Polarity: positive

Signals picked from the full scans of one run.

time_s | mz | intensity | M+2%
1055 | 112.086 | 1.2e1 | -
1055 | 556.586 | 1.5e1 | -
1056 | 445.127 | 3.7e1 | -
1056 | 562.541 | 3.0e1 | -
1056 | 326.878 | 2.6e1 | -
1056 | 622.635 | 3.1e1 | -
1056 | 646.625 | 2.8e1 | -
1056 | 719.723 | 7.2e0 | -
1057 | 702.866 | 3.1e1 | -
1057 | 591.565 | 2.7e1 | -
1057 | 676.684 | 2.2e1 | -
1057 | 147.930 | 7.8e0 | -
1057 | 273.168 | 4.1e1 | -
1057 | 554.563 | 3.2e1 | -
1057 | 588.533 | 2.3e1 | -
1057 | 527.524 | 1.9e1 | -
1057 | 870.779 | 1.7e1 | -
1057 | 124.090 | 1.3e1 | -
1057 | 204.026 | 8.1e0 | -
1058 | 620.596 | 3.2e1 | -
1058 | 537.911 | 2.6e1 | -
1058 | 173.086 | 9.1e0 | -
1058 | 566.896 | 4.6e1 | -
1058 | 535.516 | 1.6e1 | -
1058 | 773.813 | 1.2e1 | -
1059 | 552.557 | 3.5e1 | -
1059 | 662.672 | 3.3e1 | -
1059 | 469.932 | 3.0e1 | -
1059 | 770.841 | 2.7e1 | -
1059 | 607.581 | 2.3e1 | -
1059 | 217.106 | 2.3e1 | -
1059 | 686.659 | 2.2e1 | -
1059 | 601.532 | 1.7e1 | -
1059 | 730.719 | 1.4e1 | -
1059 | 555.564 | 1.0e1 | -
1060 | 634.872 | 3.3e1 | -
1060 | 577.537 | 2.8e1 | -
1060 | 579.564 | 2.2e1 | -
1060 | 605.896 | 2.2e1 | -
1060 | 534.519 | 2.1e1 | -
1060 | 977.764 | 1.1e1 | -
1060 | 650.656 | 3.3e1 | -
1060 | 603.566 | 1.7e1 | -
1060 | 229.141 | 1.4e1 | -
1061 | 582.600 | 3.2e1 | -
1061 | 413.271 | 2.8e1 | -
1061 | 469.925 | 2.5e1 | -
1061 | 658.627 | 2.4e1 | -
1061 | 674.666 | 2.2e1 | -
1061 | 147.988 | 1.2e1 | -
1061 | 566.569 | 4.5e1 | -
1061 | 550.521 | 2.8e1 | -
1061 | 304.974 | 1.6e1 | -
1061 | 696.632 | 1.3e1 | -
1061 | 505.426 | 1.2e1 | -
1062 | 580.581 | 4.2e1 | -
1062 | 273.171 | 4.0e1 | -
1062 | 594.586 | 3.7e1 | -
1062 | 568.582 | 3.4e1 | -
1062 | 666.665 | 2.8e1 | -
1062 | 518.468 | 1.3e1 | -
1062 | 493.452 | 1.1e1 | -
1062 | 528.566 | 9.1e0 | -
1062 | 618.601 | 2.8e1 | -
1062 | 587.524 | 2.8e1 | -
1062 | 531.451 | 1.2e1 | -
1063 | 574.525 | 2.9e1 | -
1063 | 563.533 | 2.9e1 | -
1063 | 586.541 | 2.3e1 | -
1063 | 197.976 | 1.3e1 | -
1063 | 564.549 | 4.4e1 | -
1063 | 634.628 | 4.4e1 | -
1063 | 536.513 | 2.4e1 | -
1063 | 573.514 | 2.0e1 | -
1063 | 619.595 | 1.9e1 | -
1063 | 130.091 | 1.2e1 | -
1063 | 487.363 | 1.1e1 | -
1064 | 606.591 | 4.4e1 | -
1064 | 554.573 | 3.6e1 | -
1064 | 598.577 | 3.5e1 | -
1064 | 605.913 | 1.8e1 | -
1064 | 712.680 | 1.1e1 | -
1064 | 602.558 | 3.1e1 | -
1064 | 524.524 | 2.7e1 | -
1064 | 585.488 | 2.2e1 | -
1064 | 558.504 | 2.2e1 | -
1065 | 604.580 | 4.2e1 | -
1065 | 646.614 | 2.6e1 | -
1065 | 580.571 | 4.3e1 | -
1065 | 552.543 | 3.8e1 | -
1065 | 550.532 | 3.2e1 | -
1065 | 522.501 | 2.6e1 | -
1065 | 326.882 | 2.6e1 | -
1065 | 686.672 | 2.3e1 | -
1065 | 584.613 | 1.8e1 | -
1066 | 620.613 | 4.4e1 | -
1066 | 608.621 | 3.6e1 | -
1066 | 576.550 | 2.9e1 | -
1066 | 129.989 | 2.6e1 | -
1066 | 633.624 | 2.2e1 | -
